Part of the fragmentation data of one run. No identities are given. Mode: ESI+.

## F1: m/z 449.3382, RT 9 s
{"peaks": {"59.063": 4124, "88.111": 200, "171.143": 518, "241.046": 252, "284.959": 206, "344.950": 226, "366.232": 233, "388.867": 320, "389.094": 640, "389.335": 561, "391.248": 321, "404.949": 245, "431.253": 337, "449.341": 10000}}

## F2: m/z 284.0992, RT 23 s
{"peaks": {"112.895": 2522, "114.891": 1385, "135.029": 1484, "151.950": 678, "152.056": 10000, "185.937": 511, "185.958": 1028, "201.933": 8301, "208.014": 1259, "210.007": 743, "226.024": 692, "245.952": 765, "247.949": 570, "284.101": 2440}}

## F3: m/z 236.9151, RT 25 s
{"peaks": {"136.939": 5601, "138.937": 10000, "236.915": 3899}}

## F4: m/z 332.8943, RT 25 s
{"peaks": {"136.940": 10000, "234.917": 7554, "332.894": 3232}}

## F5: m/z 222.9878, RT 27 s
{"peaks": {"88.025": 322, "121.027": 604, "121.102": 378, "134.028": 556, "140.938": 1617, "149.023": 3572, "150.047": 336, "163.088": 263, "165.062": 265, "177.057": 822, "182.083": 278, "205.126": 295, "206.139": 394, "222.989": 10000}}

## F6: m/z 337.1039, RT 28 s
{"peaks": {"59.062": 479, "136.936": 281, "138.934": 115, "176.878": 153, "216.136": 186, "236.916": 357, "238.907": 235, "238.929": 133, "238.988": 142, "255.013": 119, "255.101": 478, "261.935": 193, "292.888": 158, "337.102": 10000}}

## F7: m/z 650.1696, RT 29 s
{"peaks": {"237.979": 345, "239.999": 908, "411.165": 302, "425.134": 1927, "426.132": 1521, "427.145": 370, "552.196": 10000, "552.256": 421, "590.155": 7974, "650.166": 3459}}

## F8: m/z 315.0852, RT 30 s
{"peaks": {"59.062": 10000, "88.112": 793, "161.134": 757, "217.063": 586, "232.896": 1062, "233.114": 607, "255.159": 1587, "257.175": 1115, "280.163": 2329, "297.216": 2766, "297.263": 1982, "298.170": 1716, "298.211": 1655, "298.245": 858}}

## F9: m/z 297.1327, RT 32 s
{"peaks": {"77.043": 439, "79.055": 400, "85.037": 334, "105.069": 1091, "133.064": 10000, "143.116": 469, "149.023": 7114, "150.026": 5986, "205.086": 1268, "206.090": 1978, "279.120": 1734, "279.232": 518, "280.163": 4160, "280.221": 429}}

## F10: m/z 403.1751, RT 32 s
{"peaks": {"119.049": 5166, "152.105": 782, "265.102": 1014, "265.117": 634, "267.126": 654, "283.121": 3806, "305.088": 726, "320.947": 698, "354.219": 977, "385.165": 1273, "385.194": 1019, "386.262": 1224, "387.186": 1875, "403.179": 10000}}

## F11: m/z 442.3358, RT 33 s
{"peaks": {"59.050": 506, "117.089": 1023, "156.093": 421, "171.113": 979, "175.133": 730, "177.116": 367, "233.180": 689, "246.133": 433, "292.135": 1609, "295.096": 639, "382.080": 779, "383.318": 300, "425.311": 7135, "442.337": 10000}}

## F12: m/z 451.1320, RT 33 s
{"peaks": {"133.060": 3459, "134.065": 3157, "135.068": 6655, "248.933": 3442, "299.124": 7548, "303.924": 6655, "353.171": 5563, "353.208": 4102, "369.191": 7858, "387.196": 8051, "391.199": 3236, "414.978": 10000, "433.272": 4541, "434.338": 3411}}

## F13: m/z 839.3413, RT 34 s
{"peaks": {"425.136": 3521, "453.167": 10000, "839.341": 1399}}

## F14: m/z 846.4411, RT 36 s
{"peaks": {"119.085": 1036, "135.080": 310, "281.139": 673, "415.212": 10000, "432.238": 5176, "846.444": 2590}}

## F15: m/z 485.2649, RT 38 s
{"peaks": {"71.062": 2793, "101.059": 99, "284.179": 187, "417.218": 201, "425.146": 149, "450.345": 252, "468.342": 291, "468.373": 89, "485.262": 10000}}

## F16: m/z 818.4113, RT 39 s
{"peaks": {"119.085": 1021, "281.139": 487, "387.184": 2571, "404.209": 1458, "415.212": 10000, "432.238": 5244, "818.419": 4033}}

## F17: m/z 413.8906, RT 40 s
{"peaks": {"88.115": 10000, "102.128": 1144, "119.083": 4218, "121.064": 3321, "133.061": 5004, "134.069": 874, "135.076": 1753, "209.093": 2182, "263.121": 1224, "263.140": 1836, "267.118": 2465, "285.138": 4616, "353.940": 7452, "379.222": 2939}}

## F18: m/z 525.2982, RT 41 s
{"peaks": {"111.055": 1150, "111.091": 10000, "508.330": 316, "509.254": 361}}

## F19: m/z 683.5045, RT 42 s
{"peaks": {"269.294": 10000, "437.192": 937, "453.168": 1514, "683.496": 2903}}

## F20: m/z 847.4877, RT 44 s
{"peaks": {"119.085": 1337, "120.088": 319, "135.080": 347, "281.138": 703, "415.211": 10000, "416.215": 9834, "432.237": 4534, "433.241": 4546}}

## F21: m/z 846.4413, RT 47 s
{"peaks": {"119.086": 870, "281.138": 589, "415.212": 10000, "432.238": 3169, "846.443": 1893}}

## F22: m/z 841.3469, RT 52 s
{"peaks": {"425.124": 689, "426.136": 829, "426.155": 619, "427.144": 2920, "427.196": 961, "427.235": 3681, "437.192": 10000, "453.161": 2431, "454.180": 1238, "455.171": 3097, "456.159": 682, "457.172": 1429, "473.263": 1853, "841.354": 7920}}

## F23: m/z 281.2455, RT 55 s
{"peaks": {"69.033": 461, "105.071": 619, "107.086": 399, "133.065": 6030, "135.081": 1307, "149.023": 5215, "150.026": 7979, "151.028": 10000, "205.087": 523, "206.088": 623, "207.090": 1553, "245.232": 531, "263.240": 668, "281.247": 1619}}

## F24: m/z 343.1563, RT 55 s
{"peaks": {"105.035": 2642, "105.068": 401, "128.071": 394, "163.076": 10000, "213.051": 508, "221.129": 582, "227.046": 393, "234.060": 465, "241.983": 744, "263.146": 740, "282.973": 966, "301.141": 1061, "302.143": 3762, "308.263": 534}}

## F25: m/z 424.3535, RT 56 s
{"peaks": {"175.013": 1165, "237.131": 892, "239.154": 1207, "265.156": 3210, "283.181": 1138, "285.111": 1148, "293.153": 2612, "295.033": 1705, "343.191": 5476, "351.095": 8678, "375.221": 3072, "407.158": 10000, "407.232": 1423, "407.345": 2360}}

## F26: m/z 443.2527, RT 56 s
{"peaks": {"59.062": 1702, "85.065": 52, "107.084": 73, "119.086": 920, "120.089": 108, "147.122": 204, "263.132": 91, "264.132": 68, "291.120": 192, "301.149": 73, "305.227": 123, "398.208": 472, "425.315": 58, "443.254": 10000}}

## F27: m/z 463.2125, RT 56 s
{"peaks": {"59.063": 1505, "255.722": 50, "301.148": 96, "331.272": 57, "342.011": 73, "365.133": 188, "381.112": 502, "421.167": 65, "422.181": 623, "430.076": 65, "445.140": 66, "446.141": 100, "463.214": 10000}}

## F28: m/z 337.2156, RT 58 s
{"peaks": {"59.062": 6382, "133.066": 320, "221.119": 279, "279.091": 538, "337.213": 10000}}

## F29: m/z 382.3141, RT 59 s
{"peaks": {"71.087": 270, "89.057": 520, "102.132": 318, "133.086": 444, "177.117": 454, "195.130": 244, "227.189": 237, "239.147": 1244, "239.162": 279, "346.310": 325, "347.260": 1119, "364.281": 356, "365.290": 7642, "382.311": 10000}}

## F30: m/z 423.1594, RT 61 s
{"peaks": {"105.033": 399, "106.036": 132, "264.148": 170, "283.095": 1069, "284.099": 1802, "342.174": 169, "349.089": 147, "350.093": 156, "350.107": 233, "363.155": 100, "378.951": 76, "406.146": 119, "406.164": 565, "423.159": 10000}}

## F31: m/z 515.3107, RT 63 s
{"peaks": {"59.062": 533, "100.112": 189, "101.110": 301, "119.088": 236, "165.101": 278, "237.113": 250, "333.150": 197, "334.146": 652, "351.163": 243, "352.167": 649, "453.086": 184, "457.292": 277, "498.260": 386, "515.316": 10000}}

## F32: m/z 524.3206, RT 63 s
{"peaks": {"333.183": 1929, "351.198": 1388, "361.179": 1487, "379.190": 3296, "383.222": 1293, "393.205": 812, "411.216": 1475, "415.252": 1238, "443.245": 6841, "451.170": 1100, "475.268": 3640, "507.224": 909, "507.299": 1179, "524.322": 10000}}

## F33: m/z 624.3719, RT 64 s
{"peaks": {"184.073": 613, "345.179": 247, "373.206": 209, "451.257": 400, "461.234": 238, "479.242": 652, "483.277": 545, "493.260": 326, "511.264": 614, "515.316": 217, "543.291": 1479, "575.324": 1061, "607.375": 260, "624.377": 10000}}

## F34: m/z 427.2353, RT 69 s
{"peaks": {"59.063": 1816, "88.113": 234, "105.026": 128, "133.067": 192, "233.191": 612, "315.179": 1071, "329.107": 302, "364.855": 238, "369.346": 320, "385.152": 163, "385.173": 245, "385.195": 245, "410.319": 337, "427.231": 10000}}

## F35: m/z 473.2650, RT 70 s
{"peaks": {"59.063": 1456, "473.263": 10000}}

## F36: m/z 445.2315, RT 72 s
{"peaks": {"59.063": 547, "89.060": 448, "121.065": 817, "133.086": 763, "165.088": 459, "166.096": 327, "177.115": 317, "210.121": 403, "234.191": 550, "278.219": 680, "315.180": 2586, "316.185": 4071, "427.313": 600, "428.307": 10000}}

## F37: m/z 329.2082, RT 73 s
{"peaks": {"98.985": 754, "174.992": 192, "176.992": 115, "209.092": 114, "250.988": 150, "251.010": 187, "253.000": 300, "268.263": 3621, "294.246": 135, "312.222": 431, "329.211": 10000}}

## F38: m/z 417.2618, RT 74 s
{"peaks": {"109.102": 168, "119.088": 363, "335.146": 299, "335.198": 336, "340.282": 264, "363.312": 233, "372.362": 197, "381.317": 1786, "399.328": 586, "400.189": 367, "400.249": 274, "400.267": 481, "400.319": 409, "417.260": 10000}}

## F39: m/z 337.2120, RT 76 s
{"peaks": {"59.063": 10000, "279.092": 903, "319.217": 325, "337.213": 9053}}

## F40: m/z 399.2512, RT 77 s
{"peaks": {"59.061": 319, "101.098": 490, "135.079": 271, "199.073": 2115, "225.104": 311, "250.088": 875, "265.134": 443, "299.157": 2700, "317.115": 2258, "317.217": 369, "338.975": 334, "381.319": 557, "382.194": 203, "399.246": 10000}}

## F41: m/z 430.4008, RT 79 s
{"peaks": {"59.061": 2047, "60.058": 92, "88.109": 316, "113.094": 126, "297.294": 402, "357.212": 168, "371.344": 229, "395.303": 236, "395.322": 118, "412.274": 241, "413.244": 634, "413.299": 90, "430.398": 10000}}

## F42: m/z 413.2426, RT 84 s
{"peaks": {"55.058": 358, "59.063": 10000, "88.108": 1812, "119.084": 1976, "133.059": 835, "133.067": 557, "189.018": 1659, "301.140": 2842, "301.155": 419, "352.941": 453, "353.224": 1814, "372.170": 1862, "396.271": 480}}

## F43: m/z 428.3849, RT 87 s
{"peaks": {"59.063": 2639, "88.112": 298, "267.164": 4138, "285.172": 189, "308.196": 329, "327.184": 1214, "368.210": 184, "387.251": 126, "392.310": 333, "411.219": 454, "428.384": 10000}}

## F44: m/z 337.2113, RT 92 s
{"peaks": {"59.062": 10000, "279.095": 508, "337.213": 7319}}

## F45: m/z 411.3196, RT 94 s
{"peaks": {"59.064": 3752, "59.070": 1135, "132.144": 189, "133.099": 505, "149.101": 534, "277.141": 364, "302.274": 1141, "329.170": 794, "342.258": 607, "393.272": 1085, "394.318": 217, "394.350": 435, "398.238": 218, "411.318": 10000}}

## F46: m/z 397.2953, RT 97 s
{"peaks": {"59.063": 828, "88.112": 714, "119.030": 899, "119.087": 2006, "133.082": 585, "135.078": 873, "177.106": 506, "207.102": 730, "263.125": 2878, "271.145": 939, "271.158": 1327, "276.116": 1053, "277.201": 1899, "397.300": 10000}}

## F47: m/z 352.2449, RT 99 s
{"peaks": {"74.098": 10000, "149.022": 1588, "194.109": 966, "197.133": 1704, "251.108": 1099, "269.168": 1707, "293.178": 9735, "306.224": 1213, "307.195": 2431, "307.224": 912, "317.173": 1235, "335.260": 2223, "335.280": 3175, "335.306": 1270}}

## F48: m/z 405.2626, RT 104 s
{"peaks": {"59.064": 1874, "59.073": 1022, "71.086": 1496, "89.063": 419, "109.101": 463, "127.114": 10000, "149.021": 8237, "184.072": 1203, "184.097": 1203, "262.088": 3589, "279.153": 2963, "296.676": 764, "322.204": 2387, "388.241": 6116}}

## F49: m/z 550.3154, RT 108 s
{"peaks": {"119.084": 1458, "133.065": 637, "184.071": 10000, "237.163": 1264, "254.246": 303, "272.264": 3106, "309.131": 876, "399.217": 1565, "463.282": 307, "490.304": 315, "491.248": 1399, "533.252": 493, "533.290": 6298}}

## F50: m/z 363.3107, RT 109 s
{"peaks": {"89.057": 2632, "133.083": 2255, "177.110": 530, "195.120": 6891, "195.145": 557, "233.008": 811, "236.931": 409, "241.021": 619, "242.985": 828, "251.049": 10000, "281.176": 4074, "303.214": 1388, "322.197": 954, "346.268": 494}}

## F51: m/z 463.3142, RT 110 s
{"peaks": {"59.064": 1903, "301.133": 173, "301.144": 260, "343.193": 1110, "343.211": 278, "403.126": 301, "403.245": 502, "430.088": 207, "463.314": 10000}}

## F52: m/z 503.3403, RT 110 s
{"peaks": {"59.060": 130, "88.118": 146, "119.092": 117, "122.070": 2212, "195.117": 100, "336.221": 262, "340.295": 247, "382.279": 2444, "442.238": 338, "444.263": 481, "459.248": 172, "460.252": 1572, "486.345": 393, "503.336": 10000}}

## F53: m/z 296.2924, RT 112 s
{"peaks": {"149.023": 10000, "205.085": 2047, "279.159": 2488, "296.296": 356}}

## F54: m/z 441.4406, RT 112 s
{"peaks": {"88.079": 623, "88.112": 10000, "123.114": 421, "135.083": 551, "245.183": 743, "245.196": 891, "336.330": 522, "354.186": 536, "383.319": 2043, "406.332": 765, "423.358": 2399, "423.384": 1951, "424.348": 1173, "441.438": 5040}}

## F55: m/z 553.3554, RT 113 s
{"peaks": {"81.047": 71, "88.112": 267, "89.117": 94, "122.072": 2102, "126.036": 156, "432.290": 2245, "553.353": 10000}}

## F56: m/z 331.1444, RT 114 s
{"peaks": {"91.054": 600, "149.023": 1005, "150.026": 610, "205.101": 919, "220.124": 6187, "223.152": 673, "235.147": 10000, "313.138": 988, "314.147": 1501, "331.147": 1418}}

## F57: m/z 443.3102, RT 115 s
{"peaks": {"59.064": 10000, "88.113": 727, "129.105": 587, "198.071": 1091, "301.140": 1345, "323.176": 929, "323.226": 1394, "331.129": 5172, "337.339": 3558, "363.330": 984, "383.216": 1011, "383.255": 1012, "407.370": 1564, "408.361": 2088}}

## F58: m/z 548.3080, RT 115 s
{"peaks": {"104.108": 184, "119.084": 218, "133.069": 53, "184.073": 396, "263.128": 97, "307.115": 77, "397.200": 190, "489.237": 1149, "492.302": 70, "531.274": 1070, "546.542": 73, "548.312": 10000}}

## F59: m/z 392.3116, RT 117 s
{"peaks": {"149.024": 10000, "150.025": 5066, "167.035": 1592, "168.038": 1008, "221.181": 518, "261.151": 528, "262.178": 6618, "276.198": 1390, "279.150": 426, "279.165": 509, "280.163": 1150, "374.302": 2286, "375.279": 506, "375.324": 422}}

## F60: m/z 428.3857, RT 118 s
{"peaks": {"59.062": 3220, "88.113": 161, "146.027": 229, "213.121": 102, "271.150": 205, "276.171": 130, "309.277": 158, "369.129": 117, "411.235": 147, "411.301": 300, "411.320": 176, "428.384": 10000}}

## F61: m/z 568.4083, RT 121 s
{"peaks": {"184.072": 1213, "492.341": 627, "510.354": 10000, "568.408": 2064}}

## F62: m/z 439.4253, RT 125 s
{"peaks": {"88.113": 1501, "89.061": 1856, "90.064": 326, "133.085": 2593, "134.088": 967, "151.097": 312, "177.114": 735, "178.112": 350, "195.121": 452, "239.148": 10000, "240.151": 7708, "319.196": 453, "422.355": 9216}}

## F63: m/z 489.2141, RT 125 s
{"peaks": {"147.019": 1603, "175.020": 347, "241.058": 484, "321.028": 4233, "377.088": 10000, "433.150": 5366, "489.213": 8467}}

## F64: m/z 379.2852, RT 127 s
{"peaks": {"101.112": 1033, "197.117": 721, "204.077": 917, "214.946": 726, "232.073": 4399, "236.141": 986, "250.087": 5742, "287.234": 1196, "287.244": 839, "296.170": 1326, "319.202": 1720, "361.269": 2074, "362.213": 977, "379.290": 10000}}

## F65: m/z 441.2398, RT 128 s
{"peaks": {"59.061": 317, "133.083": 453, "139.118": 347, "179.111": 263, "239.152": 243, "240.153": 912, "241.154": 1315, "242.161": 703, "257.222": 441, "271.232": 259, "406.293": 237, "423.355": 2400, "424.376": 1882, "441.244": 10000}}

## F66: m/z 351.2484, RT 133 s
{"peaks": {"89.060": 2330, "90.065": 677, "133.084": 746, "133.097": 364, "134.089": 558, "151.096": 10000, "152.100": 4604, "310.164": 730, "310.184": 370, "334.183": 408, "334.304": 6338, "351.243": 8350}}

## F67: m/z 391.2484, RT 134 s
{"peaks": {"149.023": 10000, "167.032": 1422, "261.148": 300, "279.159": 856}}

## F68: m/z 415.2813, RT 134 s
{"peaks": {"119.086": 1198, "295.194": 6616, "312.285": 586, "313.198": 235, "355.218": 1591, "355.250": 271, "415.279": 10000}}

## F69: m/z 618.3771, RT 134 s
{"peaks": {"88.112": 1799, "319.201": 188, "351.207": 247, "379.218": 368, "411.233": 267, "425.217": 244, "433.223": 206, "471.257": 372, "477.341": 518, "558.364": 311, "558.447": 589, "569.374": 415, "576.443": 380, "618.380": 10000}}

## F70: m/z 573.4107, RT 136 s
{"peaks": {"217.054": 96, "261.041": 195, "279.155": 62, "317.187": 457, "434.302": 82, "453.183": 1041, "471.195": 94, "513.144": 66, "513.225": 192, "555.359": 118, "556.362": 87, "556.447": 72, "571.565": 78, "573.415": 10000}}

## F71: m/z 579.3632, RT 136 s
{"peaks": {"300.291": 320, "301.141": 10000, "301.211": 1992, "301.289": 307, "579.364": 2162}}

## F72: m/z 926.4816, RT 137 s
{"peaks": {"135.080": 155, "173.095": 75, "191.106": 323, "325.181": 130, "419.219": 167, "475.247": 241, "603.538": 156, "609.315": 85, "759.383": 195, "759.413": 87, "866.618": 157, "891.452": 83, "909.457": 199, "926.484": 10000}}

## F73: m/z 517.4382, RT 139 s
{"peaks": {"59.064": 2767, "238.148": 504, "239.097": 674, "345.215": 1214, "396.284": 651, "413.167": 664, "437.219": 1138, "437.228": 683, "457.328": 1514, "457.355": 699, "461.178": 2338, "476.133": 950, "500.417": 974, "517.434": 10000}}

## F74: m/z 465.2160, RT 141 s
{"peaks": {"59.063": 937, "197.075": 346, "220.124": 1672, "223.147": 938, "235.148": 5156, "237.163": 822, "251.152": 345, "281.112": 454, "331.147": 5586, "345.210": 10000, "346.212": 348, "347.307": 348, "405.233": 1880, "465.220": 2554}}

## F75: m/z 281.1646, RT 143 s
{"peaks": {"121.026": 367, "122.033": 311, "123.034": 306, "149.023": 5259, "150.025": 8442, "151.027": 10000, "205.082": 524, "206.086": 586, "207.090": 1470, "281.166": 1938}}

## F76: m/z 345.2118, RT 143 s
{"peaks": {"114.036": 138, "131.093": 118, "147.111": 157, "173.038": 170, "262.978": 811, "285.170": 262, "309.248": 409, "327.197": 234, "327.305": 842, "328.009": 327, "328.082": 3140, "328.201": 445, "328.290": 211, "345.209": 10000}}

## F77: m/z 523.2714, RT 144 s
{"peaks": {"59.061": 678, "132.010": 161, "133.090": 167, "184.070": 147, "211.090": 316, "235.147": 259, "403.142": 146, "403.208": 2269, "403.228": 364, "463.140": 260, "463.221": 955, "463.259": 520, "521.601": 165, "523.277": 10000}}

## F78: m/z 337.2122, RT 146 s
{"peaks": {"59.063": 10000, "279.092": 944, "320.303": 408}}

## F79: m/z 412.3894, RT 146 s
{"peaks": {"59.062": 3037, "311.291": 171, "331.279": 106, "335.218": 106, "352.244": 109, "371.154": 149, "376.321": 2483, "412.391": 10000}}

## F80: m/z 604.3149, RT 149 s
{"peaks": {"320.203": 60, "321.211": 1621, "322.213": 1543, "587.424": 102, "604.317": 10000}}

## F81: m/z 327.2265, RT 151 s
{"peaks": {"62.062": 71, "98.985": 142, "152.062": 83, "153.070": 78, "174.989": 208, "215.030": 79, "228.086": 89, "233.039": 52, "251.003": 194, "251.050": 147, "253.177": 54, "309.290": 134, "310.286": 283, "327.226": 10000}}

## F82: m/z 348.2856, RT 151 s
{"peaks": {"71.090": 209, "95.084": 197, "123.119": 229, "136.058": 211, "165.160": 215, "239.239": 1177, "257.242": 472, "307.229": 342, "313.272": 6011, "331.007": 326, "331.282": 3599, "348.286": 10000}}

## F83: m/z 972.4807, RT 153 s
{"peaks": {"581.242": 1790, "637.304": 10000, "638.310": 1163, "654.331": 3928, "655.332": 358, "972.478": 2678}}

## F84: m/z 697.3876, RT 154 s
{"peaks": {"525.181": 875, "581.242": 3047, "637.305": 10000}}

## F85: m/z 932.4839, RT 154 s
{"peaks": {"581.240": 987, "637.303": 10000, "654.330": 4475}}

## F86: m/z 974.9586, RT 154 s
{"peaks": {"581.242": 1536, "637.305": 10000, "638.307": 1639, "639.316": 649, "640.310": 456, "654.331": 2217, "655.335": 381, "659.287": 7495, "660.289": 760, "966.440": 417, "974.958": 7061}}

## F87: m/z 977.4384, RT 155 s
{"peaks": {"659.285": 9985, "660.289": 704, "977.432": 10000}}

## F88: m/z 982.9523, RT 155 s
{"peaks": {"581.235": 1165, "637.304": 10000, "638.311": 493, "654.334": 1913, "659.296": 305, "675.261": 9863, "676.259": 432, "982.946": 5283}}

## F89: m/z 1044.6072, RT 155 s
{"peaks": {"391.285": 678, "408.366": 475, "581.240": 791, "637.304": 10000, "654.329": 5488, "1044.601": 3406}}

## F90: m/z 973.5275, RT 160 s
{"peaks": {"581.241": 1459, "582.244": 1160, "583.250": 362, "637.304": 10000, "638.308": 9023, "639.310": 3022, "654.331": 3049, "655.335": 2722, "656.335": 947}}

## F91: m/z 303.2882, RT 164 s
{"peaks": {"59.065": 1350, "88.112": 1099, "89.056": 2488, "107.068": 10000, "169.098": 2284, "180.972": 2363, "220.980": 1741, "221.190": 3483, "226.101": 881, "242.988": 913, "286.286": 991, "303.291": 5611}}

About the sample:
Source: Homo sapiens
This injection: method: positive mode QTOF lipidomics; material: cultured hepatoma cells; time: 24 h; treatment: oleic acid 200 uM; genotype: non-targeting shRNA control; medium: delipidated serum DMEM; strain: HuH-7 Lok
Project: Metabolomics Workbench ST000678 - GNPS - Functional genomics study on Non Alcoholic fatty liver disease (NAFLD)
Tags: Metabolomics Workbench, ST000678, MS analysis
